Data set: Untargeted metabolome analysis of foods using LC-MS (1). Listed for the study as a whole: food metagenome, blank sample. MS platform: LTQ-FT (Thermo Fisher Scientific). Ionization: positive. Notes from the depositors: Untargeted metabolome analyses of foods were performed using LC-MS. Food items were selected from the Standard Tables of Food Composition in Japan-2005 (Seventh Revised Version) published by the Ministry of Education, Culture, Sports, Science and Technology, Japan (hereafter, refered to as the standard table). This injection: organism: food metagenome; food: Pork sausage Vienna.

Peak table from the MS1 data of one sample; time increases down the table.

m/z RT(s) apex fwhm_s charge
516.129 823 1.7e4 9 -
634.218 825 5.1e4 17 1
472.166 825 3.7e4 17 1
796.271 825 2.0e4 17 1
516.129 829 1.9e4 8 -
636.270 837 8.5e4 13 1
798.323 837 7.2e4 13 1
321.165 837 2.1e4 10 -
474.218 839 7.0e4 13 1
960.375 839 2.6e4 13 1
269.088 841 1.6e4 16 -
381.079 843 2.5e4 111 1
456.760 846 1.6e4 22 -
603.152 848 3.0e4 26 1
543.132 848 2.9e4 102 1
407.228 848 2.6e4 47 -
652.229 848 2.6e4 51 -
765.205 850 3.3e4 32 -
490.176 850 1.5e4 18 -
522.202 852 4.0e4 81 -
360.150 852 3.4e4 75 1
441.100 852 1.6e4 26 -
351.176 865 2.0e4 16 -
960.376 866 5.6e4 28 1
705.185 868 4.1e4 65 -
814.281 868 2.1e4 47 -
490.176 868 1.5e4 40 -
707.221 870 2.0e4 99 1
528.161 876 2.6e4 126 -
869.274 876 2.5e4 124 -
1193.378 876 1.6e4 66 1
667.228 878 6.5e4 134 -
684.255 878 4.8e4 60 1
765.206 878 2.9e4 32 1
366.108 878 1.4e4 22 -
1031.327 880 3.1e4 70 1
867.238 880 2.4e4 66 1
747.170 880 1.5e4 46 1
689.189 880 1.5e4 50 1
814.282 882 1.9e4 24 -
